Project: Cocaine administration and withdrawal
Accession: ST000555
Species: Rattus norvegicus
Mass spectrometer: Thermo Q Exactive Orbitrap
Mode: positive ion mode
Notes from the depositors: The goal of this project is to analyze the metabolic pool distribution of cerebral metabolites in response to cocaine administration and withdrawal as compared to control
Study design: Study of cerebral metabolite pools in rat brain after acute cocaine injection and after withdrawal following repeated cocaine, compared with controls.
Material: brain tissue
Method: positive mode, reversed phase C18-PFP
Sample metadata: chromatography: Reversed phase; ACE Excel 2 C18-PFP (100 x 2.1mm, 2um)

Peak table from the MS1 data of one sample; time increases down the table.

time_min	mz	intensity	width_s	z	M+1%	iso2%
0.64	533.6	5.2e4	3	-	-	-
0.64	914.2	5.1e4	3	-	-	-
0.64	507.4	5.1e4	2	-	-	-
0.64	829.9	5.1e4	2	-	-	-
0.64	552.7	5.1e4	3	-	-	-
0.64	906.7	5.1e4	3	1	79	-
0.64	760.7	5.0e4	5	-	-	-
0.64	895.4	5.0e4	3	-	-	-
0.64	668.6	5.0e4	2	-	-	-
0.64	795.9	4.9e4	3	-	-	-
0.64	555.8	4.9e4	5	-	-	-
0.64	638.5	4.9e4	3	-	-	-
0.64	847.5	4.8e4	4	-	-	-
0.64	871.3	4.8e4	3	-	-	-
0.64	486.9	4.7e4	6	-	-	-
0.64	973.9	4.7e4	4	-	-	-
0.64	625.6	4.7e4	3	-	-	-
0.64	689.7	4.7e4	3	-	-	-
0.64	635.6	4.7e4	4	-	-	-
0.64	691.5	4.7e4	3	-	-	-
0.64	843.7	4.6e4	5	-	-	-
0.64	567.9	4.6e4	4	-	-	-
0.64	814.1	4.4e4	3	-	-	-
0.64	727.7	4.4e4	2	-	-	-
0.64	621.3	4.4e4	5	-	-	-
0.64	991.4	4.4e4	4	-	-	-
0.64	965.3	4.4e4	3	-	-	-
0.64	218.1	4.4e4	2	-	-	-
0.64	796.8	4.4e4	3	-	-	-
0.64	685.9	4.3e4	3	-	-	-
0.64	660.2	4.3e4	3	-	-	-
0.64	907.5	4.2e4	3	-	-	-
0.64	522.1	4.2e4	4	-	-	-
0.64	554.7	4.2e4	6	-	-	-
0.64	673.5	4.2e4	5	-	-	-
0.64	226.3	4.1e4	5	-	-	-
0.64	626.8	4.1e4	4	-	-	-
0.64	527.7	4.1e4	2	-	-	-
0.64	581.9	4.1e4	3	-	-	-
0.64	636.6	4.0e4	4	-	-	-
0.64	556.8	4.0e4	8	-	-	-
0.64	679.5	4.0e4	3	-	-	-
0.64	773.0	4.0e4	4	-	-	-
0.64	597.8	3.9e4	5	-	-	-
0.64	722.7	3.9e4	4	-	-	-
0.64	611.6	3.9e4	6	-	-	-
0.64	623.8	3.9e4	4	-	-	-
0.64	851.3	3.9e4	3	-	-	-
0.64	677.4	3.8e4	3	-	-	-
0.64	604.8	3.7e4	3	-	-	-
0.64	550.1	3.6e4	5	-	-	-
0.64	566.8	3.2e4	3	-	-	-
0.64	517.0	3.2e4	3	-	-	-
0.64	521.0	3.1e4	4	-	-	-
0.65	943.4	1.3e5	3	1	50	-
0.65	180.1	1.2e5	2	-	-	-
0.65	246.3	1.1e5	2	-	-	-
0.65	739.6	1.0e5	3	1	63	-
0.65	952.8	9.8e4	3	-	-	-
0.65	942.5	9.0e4	2	-	-	-
0.65	723.8	8.5e4	3	1	43	-
0.65	801.7	8.5e4	2	-	-	-
0.65	719.8	8.5e4	3	-	-	-
0.65	808.0	8.3e4	3	1	51	-
0.65	781.9	8.3e4	2	-	-	-
0.65	757.2	8.3e4	3	-	-	-
0.65	792.6	8.2e4	2	-	-	-
0.65	777.1	8.2e4	3	-	-	-
0.65	841.7	8.1e4	3	1	46	-
0.65	114.2	8.1e4	1	-	-	-
0.65	940.6	8.0e4	2	1	85	-
0.65	699.8	7.9e4	3	1	68	-
0.65	976.8	7.9e4	2	-	-	-
0.65	915.4	7.8e4	2	1	74	-
0.65	929.6	7.7e4	2	-	-	-
0.65	860.9	7.6e4	2	-	-	-
0.65	816.8	7.6e4	3	1	80	-
0.65	790.5	7.6e4	2	1	61	-
0.65	731.6	7.6e4	3	1	67	-
0.65	920.1	7.4e4	3	1	71	-
0.65	963.4	7.1e4	4	-	-	-
0.65	779.3	7.0e4	2	-	-	-
0.65	913.6	7.0e4	3	-	-	-
0.65	831.0	7.0e4	4	-	-	-
0.65	909.7	6.9e4	3	1	86	-
0.65	834.2	6.9e4	2	-	-	-
0.65	799.5	6.8e4	3	-	-	-
0.65	835.2	6.8e4	3	1	85	-
0.65	954.9	6.8e4	3	-	-	-
0.65	730.2	6.6e4	3	-	-	-
0.65	706.9	6.6e4	6	-	-	-
0.65	561.3	6.5e4	2	-	-	-
0.65	908.8	6.5e4	4	-	-	-
0.65	747.0	6.5e4	4	1	68	-
0.65	634.1	6.5e4	3	-	-	-
0.65	936.2	6.5e4	4	1	80	-
0.65	934.9	6.5e4	3	1	56	-
0.65	890.8	6.4e4	4	-	-	-
0.65	737.9	6.4e4	2	-	-	-
0.65	893.2	6.4e4	3	1	58	-
0.65	844.6	6.3e4	2	-	-	-
0.65	987.8	6.3e4	3	1	82	-
0.65	627.7	6.2e4	2	-	-	-
0.65	744.6	6.2e4	3	-	-	-
0.65	911.9	6.1e4	3	-	-	-
0.65	882.9	6.1e4	4	1	65	-
0.65	919.3	6.0e4	3	-	-	-
0.65	840.7	6.0e4	2	-	-	-
0.65	904.5	6.0e4	3	1	88	-
0.65	680.5	5.9e4	3	1	65	-
0.65	818.9	5.8e4	5	-	-	-
0.65	315.9	5.6e4	2	-	-	-
0.65	778.4	5.6e4	3	-	-	-
0.65	992.6	5.5e4	4	-	-	-
0.65	717.9	5.5e4	2	1	60	-
0.65	958.5	5.5e4	4	-	-	-
0.65	998.1	5.5e4	2	-	-	-
0.65	939.6	5.4e4	3	-	-	-
0.65	526.0	5.4e4	3	-	-	-
0.65	853.2	5.4e4	2	-	-	-
0.65	628.4	5.4e4	2	-	-	-
0.65	874.2	5.3e4	3	-	-	-
0.65	586.7	5.3e4	4	-	-	-
0.65	824.7	5.2e4	3	-	-	-
0.65	862.7	5.2e4	3	-	-	-
0.65	787.0	5.1e4	3	-	-	-
0.65	675.9	5.1e4	3	-	-	-
0.65	583.7	4.8e4	4	-	-	-
0.65	987.0	4.8e4	4	-	-	-
0.65	902.5	4.8e4	4	-	-	-
0.65	903.7	4.8e4	4	-	-	-
0.65	553.7	4.7e4	3	-	-	-
0.65	585.8	4.7e4	2	-	-	-
0.65	815.8	4.7e4	3	-	-	-
0.65	219.1	4.6e4	3	-	-	-
0.65	773.8	4.6e4	4	-	-	-
0.65	762.8	4.5e4	4	-	-	-
0.65	917.0	4.4e4	5	-	-	-
0.65	798.0	4.4e4	3	-	-	-
0.65	748.8	4.4e4	3	1	67	-
0.65	593.8	4.3e4	3	-	-	-
0.65	576.7	4.3e4	3	-	-	-
0.65	179.3	4.3e4	3	-	-	-
0.65	653.2	4.2e4	3	1	66	-
0.65	770.4	4.1e4	3	-	-	-
0.65	651.4	4.1e4	4	-	-	-
0.65	991.0	4.0e4	4	1	98	-
0.65	659.1	4.0e4	4	-	-	-
0.65	858.5	3.9e4	4	-	-	-
0.65	756.4	3.9e4	5	-	-	-
0.65	857.6	3.9e4	4	-	-	-
0.65	369.2	3.8e4	3	-	-	-
0.65	865.7	3.8e4	3	-	-	-
0.65	428.1	3.8e4	3	-	-	-
0.65	955.5	3.7e4	2	-	-	-
0.65	786.0	3.7e4	5	-	-	-
0.65	997.5	3.6e4	3	-	-	-
0.65	794.2	3.5e4	5	-	-	-
0.65	639.7	3.4e4	7	-	-	-
0.65	584.8	3.3e4	3	-	-	-
0.65	521.4	3.3e4	3	-	-	-
0.65	915.9	3.2e4	5	-	-	-
0.65	839.6	3.1e4	3	-	-	-
0.65	931.0	1.1e5	2	1	58	-
0.65	224.1	9.3e4	2	-	-	-
0.65	238.1	8.8e4	1	-	-	-
0.65	993.1	8.6e4	2	1	43	-
0.65	301.9	8.0e4	2	-	-	-
0.65	760.2	7.6e4	2	-	-	-
0.65	827.9	6.7e4	3	-	-	-
0.65	201.2	6.7e4	2	-	-	-
0.65	737.0	6.6e4	2	-	-	-
0.65	757.6	6.2e4	2	1	77	-
0.65	656.1	6.1e4	1	-	-	-
0.65	859.9	5.9e4	3	-	-	-
0.65	980.3	5.8e4	1	-	-	-
0.65	896.6	5.7e4	3	-	-	-
0.65	789.1	5.6e4	4	1	49	-
0.65	764.8	5.6e4	3	-	-	-
0.65	961.3	5.5e4	2	-	-	-
0.65	982.1	5.5e4	4	-	-	-
0.65	946.6	5.3e4	2	-	-	-
0.65	868.5	5.2e4	4	-	-	-
0.65	833.6	5.1e4	3	-	-	-
0.65	966.7	5.1e4	4	-	-	-
0.65	985.2	5.1e4	3	-	-	-
0.65	751.5	5.1e4	4	-	-	-
0.65	959.9	4.9e4	3	-	-	-
0.65	975.0	4.8e4	4	-	-	-
0.65	927.1	4.8e4	3	-	-	-
0.65	705.7	4.6e4	4	-	-	-
0.65	661.8	4.4e4	4	-	-	-
0.65	853.8	4.3e4	4	-	-	-
0.65	890.3	4.3e4	6	-	-	-
0.65	725.8	4.2e4	3	-	-	-
0.65	695.9	4.1e4	5	-	-	-
0.65	885.0	3.7e4	3	1	83	-
0.65	767.7	3.7e4	3	-	-	-
0.65	642.5	3.5e4	5	-	-	-
0.65	672.5	3.5e4	5	-	-	-
0.65	625.0	3.2e4	5	-	-	-
0.66	887.5	7.2e4	3	-	-	-
0.66	949.2	7.2e4	2	-	-	-
0.66	287.9	7.1e4	1	-	-	-
0.66	741.8	6.8e4	3	1	55	-
0.66	539.5	6.7e4	2	-	-	-
0.66	622.2	6.4e4	2	-	-	-
0.66	454.9	6.4e4	2	-	-	-
0.66	891.8	6.1e4	4	-	-	-
0.66	761.7	5.7e4	3	-	-	-
0.66	590.7	5.6e4	2	-	-	-
0.66	903.2	5.3e4	4	-	-	-
0.66	805.9	5.3e4	4	-	-	-
0.66	979.4	5.1e4	1	-	-	-
0.66	710.9	4.6e4	1	-	-	-
0.66	855.7	4.6e4	3	1	80	-
0.66	431.0	4.5e4	4	-	-	-
0.66	990.5	3.9e4	2	-	-	-
0.66	759.4	3.9e4	4	-	-	-
0.66	863.4	3.7e4	3	-	-	-
0.66	602.1	3.2e4	8	-	-	-
0.66	215.1	1.4e5	2	-	-	-
0.66	361.8	9.3e4	1	-	-	-
0.66	340.8	6.9e4	1	-	-	-
0.66	797.2	5.6e4	3	-	-	-
0.66	880.2	5.5e4	4	-	-	-
0.66	821.4	5.0e4	4	-	-	-
0.66	328.9	4.8e4	6	-	-	-
0.66	292.1	4.7e4	4	-	-	-
0.66	802.4	4.7e4	5	-	-	-
0.66	675.3	4.5e4	5	-	-	-
0.66	959.1	4.3e4	1	-	-	-
0.66	846.4	3.9e4	4	-	-	-
0.67	333.1	6.2e4	4	-	-	-
0.67	84.2	4.4e4	3	-	-	-
0.67	245.0	4.0e4	2	-	-	-
0.67	270.0	1.2e5	2	-	-	-
0.67	272.9	9.7e4	2	-	-	-
0.67	281.7	7.0e4	2	-	-	-
0.67	276.1	6.7e4	3	-	-	-
0.67	362.7	6.1e4	2	-	-	-
0.67	313.0	4.9e4	2	-	-	-
0.67	370.9	3.3e4	4	-	-	-
0.68	326.9	8.6e4	3	-	-	-
0.68	245.8	3.8e4	3	-	-	-
0.69	265.1	1.2e5	2	-	-	-
0.69	355.8	7.2e4	2	-	-	-
0.69	174.2	5.7e4	4	-	-	-
0.69	314.0	3.9e4	3	-	-	-
0.69	230.1	3.6e4	3	-	-	-
0.69	367.0	3.3e4	3	-	-	-
0.69	342.9	1.3e5	3	1	33	-
0.69	367.8	1.3e5	2	1	31	-
0.69	378.1	1.1e5	2	1	23	-
0.69	319.9	1.0e5	2	-	-	-
0.69	349.2	9.3e4	3	-	-	-
0.69	481.9	6.5e4	2	-	-	-
0.69	294.9	6.0e4	3	-	-	-
0.69	374.8	5.4e4	3	-	-	-
0.69	448.9	3.1e4	3	-	-	-
0.70	181.0	1.2e5	4	-	-	-
0.70	252.1	9.7e4	5	1	18	-
0.70	472.9	9.3e4	2	1	26	-
0.70	458.6	8.3e4	2	-	-	-
0.70	187.2	8.1e4	5	-	-	-
0.70	268.1	5.8e4	3	-	-	-
0.70	338.1	4.1e4	3	-	-	-
0.70	345.8	3.7e4	1	-	-	-
0.70	213.0	3.2e4	3	-	-	-
0.71	352.9	1.1e5	2	1	15	-
0.71	188.0	8.7e4	4	-	-	-
0.71	261.1	7.3e4	3	-	-	-
0.71	197.1	6.9e4	2	-	-	-
0.71	214.1	5.3e4	2	-	-	-
0.71	233.1	4.5e4	3	-	-	-
0.71	179.1	4.1e4	3	-	-	-
0.71	177.2	4.1e4	2	-	-	-
0.71	458.2	4.0e4	3	-	-	-
0.71	383.1	3.6e4	2	-	-	-
0.71	376.8	3.3e4	3	-	-	-
0.71	278.3	1.0e5	3	-	-	-
0.71	159.1	7.7e4	2	-	-	-
0.71	489.8	6.8e4	2	-	-	-
0.71	538.5	4.4e4	2	-	-	-
0.71	103.2	4.3e4	3	-	-	-
0.71	345.1	3.6e4	3	-	-	-
0.71	139.2	3.4e4	5	-	-	-
0.72	302.1	1.3e5	3	1	27	-
0.72	247.2	1.2e5	4	-	-	-
0.72	304.2	1.1e5	2	1	35	-
0.72	522.8	9.5e4	2	1	31	-
0.72	782.0	8.9e4	2	-	-	-
0.72	529.8	8.3e4	3	1	27	-
0.72	511.8	6.1e4	2	-	-	-
0.72	262.1	6.0e4	2	1	26	-
0.72	529.0	6.0e4	1	-	-	-
0.72	172.3	3.9e4	3	-	-	-
0.72	741.5	3.8e4	2	-	-	-
0.72	880.5	3.4e4	3	-	-	-
0.72	301.5	3.0e4	3	-	-	-
0.73	665.6	6.2e4	2	-	-	-
0.73	530.0	5.5e4	3	1	41	-
0.73	123.3	4.7e4	4	-	-	-
0.73	796.7	4.0e4	2	-	-	-
0.73	788.3	3.4e4	2	-	-	-
0.73	402.9	1.0e5	2	1	11	-
0.73	699.0	9.4e4	2	1	29	-
0.73	131.1	9.3e4	3	-	-	-
0.73	342.5	9.1e4	3	-	-	-
0.73	698.3	8.8e4	4	-	-	-
0.73	648.7	6.7e4	2	1	54	-
0.73	643.6	6.5e4	2	-	-	-
0.73	324.4	3.9e4	2	-	-	-
0.74	446.1	1.3e5	2	1	25	-
0.74	666.8	1.2e5	2	1	31	-
0.74	374.2	7.8e4	6	-	-	-
0.74	715.6	5.6e4	4	1	38	12
0.74	329.1	3.9e4	2	-	-	-
0.74	785.9	3.9e4	2	-	-	-
0.74	964.4	3.4e4	2	-	-	-
0.74	157.2	3.1e4	2	-	-	-
0.74	228.1	3.0e4	4	-	-	-
0.75	219.0	8.8e4	2	-	-	-
0.75	417.1	4.2e4	2	1	39	-
0.75	800.3	4.0e4	2	1	40	-
0.75	957.1	3.8e4	2	-	-	-
0.75	503.8	1.0e5	2	-	-	-
0.75	328.1	8.4e4	4	-	-	-
0.75	336.4	4.6e4	2	-	-	-
0.75	799.5	4.2e4	3	-	-	-
0.75	383.1	3.3e4	2	-	-	-
0.76	337.0	1.4e5	2	-	-	-
0.76	207.1	7.8e4	4	-	-	-
0.76	676.7	3.9e4	2	-	-	-
0.76	240.0	3.2e4	2	-	-	-
0.77	620.0	7.5e4	2	1	36	-
0.77	863.7	6.8e4	3	1	36	-
0.77	239.1	6.4e4	5	-	-	-
0.77	944.7	4.2e4	2	1	40	-
0.77	237.1	3.5e4	3	-	-	-
0.77	961.9	3.1e4	1	-	-	-
0.77	161.1	1.0e5	2	-	-	-
0.77	126.0	6.9e4	7	-	-	-
0.77	152.5	5.8e4	4	-	-	-
0.77	416.8	3.3e4	3	-	-	-
0.78	190.1	1.5e5	2	-	-	-
0.78	238.1	9.7e4	5	-	-	-
0.78	223.1	6.1e4	8	-	-	-
0.78	218.2	5.5e4	2	-	-	-
0.79	758.4	1.4e5	1	-	-	-
0.79	266.1	1.3e5	2	1	17	13
0.79	235.2	8.9e4	2	1	24	-
0.79	352.9	6.0e4	3	1	32	-
0.79	369.7	5.5e4	2	-	-	-
0.79	596.9	5.5e4	3	-	-	-
0.79	311.2	5.3e4	2	1	29	-
0.79	277.2	4.4e4	3	-	-	-
0.80	315.0	7.0e4	2	1	17	-
0.80	401.1	4.2e4	3	1	28	-
0.80	330.0	3.7e4	2	-	-	-
0.81	562.0	7.0e4	2	1	17	-
0.81	606.6	4.4e4	2	1	32	19
0.81	775.8	1.2e5	3	1	28	25
0.81	428.2	5.1e4	2	-	-	-
0.81	309.1	4.5e4	2	-	-	-
0.82	428.9	1.0e5	2	1	21	10
0.82	757.9	6.4e4	3	-	-	-
0.82	811.9	4.2e4	2	-	-	-
0.83	990.7	8.2e4	2	1	24	14
0.83	365.2	4.9e4	2	-	-	-
0.83	348.9	3.2e4	2	-	-	-
0.83	203.2	1.1e5	2	-	-	-
0.83	678.8	9.7e4	2	1	25	-
0.83	276.3	7.4e4	2	-	-	-
0.83	325.0	6.9e4	2	1	25	15
0.83	564.9	4.9e4	2	-	-	-
0.84	602.8	7.1e4	3	1	32	-
0.84	503.6	3.4e4	2	-	-	-
0.84	672.0	3.2e4	1	-	-	-
0.85	809.9	7.4e4	2	1	36	-
0.85	486.0	5.2e4	2	-	-	-
0.85	204.2	5.2e4	3	-	-	-
0.85	184.3	4.8e4	7	-	-	-
0.86	159.2	3.5e4	10	-	-	-
0.87	123.1	1.3e5	2	-	-	-
0.87	212.2	5.8e4	2	-	-	-
0.87	295.2	5.0e4	2	-	-	-
0.88	391.1	3.5e4	3	1	36	-
0.89	130.2	7.1e4	3	-	-	-
0.90	129.2	9.6e4	2	-	-	-
0.90	351.3	5.3e4	3	1	28	-
0.90	683.2	1.4e5	2	-	-	-
0.90	648.8	1.2e5	3	1	23	-
0.90	693.6	3.7e4	2	-	-	-
0.91	180.1	7.3e4	12	-	-	-
0.91	267.1	6.6e4	2	1	19	-
0.91	764.7	6.1e4	3	1	44	20
0.92	249.2	7.2e4	2	1	25	-
0.92	143.1	3.9e4	7	-	-	-
0.93	114.2	6.9e4	12	-	-	-
